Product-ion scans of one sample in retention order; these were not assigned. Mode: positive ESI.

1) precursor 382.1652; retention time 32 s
184.0274  9999
202.0380  8568
220.0480  3547
283.0945  1277
120.0795  1156
156.0328  1022
203.0432  879
84.9591  825
174.0421  743
185.0282  558
138.0226  550
301.1057  446
192.0522  306
284.0884  303
249.1237  253
217.0821  243
255.1034  224
130.0852  184
110.0710  177
168.0640  164
231.0502  156
70.0633  147
153.0948  144
171.0764  144
147.1117  142
297.1428  142
136.0711  139
229.1176  132
156.0715  127

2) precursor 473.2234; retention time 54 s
223.0701  9999
195.0754  6249
224.0752  1463
322.1395  1189
294.1440  1053
116.0691  568
196.0779  422
215.1392  413
242.0843  378
167.0782  373
295.1428  340
168.0674  332
187.1451  332
166.0485  313
129.1009  299
195.1150  296
173.0907  294
155.0805  277
149.0721  261
161.0724  256
213.0865  256
242.1463  247
229.1247  239
84.0803  229
212.0618  223
437.2026  223
152.0718  220
70.0650  207

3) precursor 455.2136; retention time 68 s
223.0710  9999
195.0760  7743
116.0697  1759
294.1446  1249
224.0742  1186
196.0782  1110
322.1388  917
232.1457  538
213.0848  473
166.0481  417
122.0590  319
323.1385  308
179.0806  303
161.0699  292
167.0800  277
70.0656  272
136.0758  221
117.0729  199
226.0803  193
244.1265  168
133.0766  154
110.0690  152
121.0767  151
167.0496  149
177.0654  137
241.0752  137
120.0436  131
225.0766  128
229.1120  123

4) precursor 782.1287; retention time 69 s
144.0798  9999
622.0297  1902
161.1068  1810
145.0836  1401
623.0341  276
162.1094  268
143.0735  173

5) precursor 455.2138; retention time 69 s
223.0707  9999
195.0765  5854
224.0735  1327
294.1438  1251
116.0688  1159
196.0786  1097
322.1397  469
232.1437  452
166.0486  321
179.0830  265
122.0579  259
213.0888  246
167.0825  223
295.1492  213
225.0771  188
133.0754  171
278.1529  163
244.1292  160
117.0776  156
72.0792  143
147.0744  138
120.0427  137
260.1365  136
168.0869  133
167.0523  121
323.1425  112
207.1174  109
161.0661  105

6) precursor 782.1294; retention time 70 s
144.0800  9999
622.0303  1765
161.1070  1728
145.0825  1050
162.1118  202
623.0341  174
143.0734  126

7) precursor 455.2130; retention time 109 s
223.0706  9999
195.0768  7787
116.0694  2223
230.1142  1926
294.1468  1247
224.0736  1218
196.0778  1005
322.1392  939
155.0830  848
161.0713  745
233.1450  654
195.1472  575
166.0537  569
323.1465  563
84.0792  485
137.0791  485
258.1172  478

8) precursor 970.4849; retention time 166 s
798.3993  9999
699.3330  4609
799.4025  4492
970.4797  2719
682.3068  1858
781.3743  1832
586.2484  1667
487.1768  1417
800.4037  1273
569.2173  1196
685.3129  1135
700.3389  1044
671.3291  934
600.2623  707
780.3917  705
782.3783  701
470.1509  696
513.2683  683
301.1112  681
416.1316  668
771.4127  665
587.2453  641
472.2090  638
683.3167  623
541.2336  621
286.1404  614
770.3956  550
753.3759  525
681.3250  497
686.3156  497
701.3344  488
610.2791  486
558.2464  475
400.1837  450
173.0921  448
498.2971  443

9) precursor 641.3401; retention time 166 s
261.1231  9999
206.1154  3088
235.1449  2822
234.1112  1897
127.0847  1888
217.1160  1841
217.1531  1841
244.0953  1671
262.1259  1565
360.1922  1455
216.0974  1443
396.1191  1345
136.0751  1265
233.1275  1256
477.2721  1192
173.0925  1128
329.1807  891
169.0948  857
72.0796  835
115.0847  721
199.1773  717
356.2200  709
110.0713  674
495.2789  607
427.2504  594
235.1153  568
212.1032  556
236.1466  551
339.0966  547
227.1711  543
157.0988  530
99.0942  522
226.1157  522
218.1343  518
181.0950  509
200.1267  505

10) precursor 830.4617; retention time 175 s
511.2876  9999
616.3275  7504
830.4565  6796
412.2188  6469
529.2972  6044
598.3183  5986
215.1381  5488
430.2269  4765
302.1679  4372
299.1331  3921
398.2014  3650
311.1700  3232
416.2153  3205
501.3040  3186
512.2827  2389
599.3130  2263
580.3096  2103
329.1799  1918
101.0685  1705
383.2314  1672
296.1985  1632
530.2985  1626
212.1005  1506
270.1436  1433
581.3099  1406
493.2741  1394
502.3051  1394
399.1998  1380
483.2899  1340
554.2926  1340
288.1561  1267
503.2422  1267
617.3371  1267
481.2420  1254
513.2902  1247
413.2218  1241

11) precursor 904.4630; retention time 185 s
419.1757  9999
904.4661  3132
373.2037  1694
420.1790  1634
355.1972  1291
468.2837  1218
458.3001  1137
199.1039  965
314.1351  935
486.2957  858
215.1355  712
421.1809  639
401.1689  601
459.2935  579
902.4836  558
285.1584  545
221.0717  493
902.4181  480
247.1077  472
589.2874  467
70.0643  450
487.2958  446
532.2578  442
374.2119  438
189.0875  433
329.1818  420
272.1555  399
217.1161  390
187.1512  377
275.1337  360
283.2014  348
386.2065  348
415.1950  339
304.1122  330
136.0758  326
350.2054  326

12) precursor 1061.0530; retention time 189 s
187.1078  9999
159.0927  1628
70.0660  893
188.1171  893
1061.0612  846
86.0952  531
998.6767  490
214.1275  473
244.1247  467
130.0662  461

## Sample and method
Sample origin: Acinonyx jubatus
Acquired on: maXis
This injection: health: healthy; treatment: Special Beef diet; material: feces
Title: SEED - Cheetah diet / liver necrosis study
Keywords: cheetah, liver, diet, food, fecal
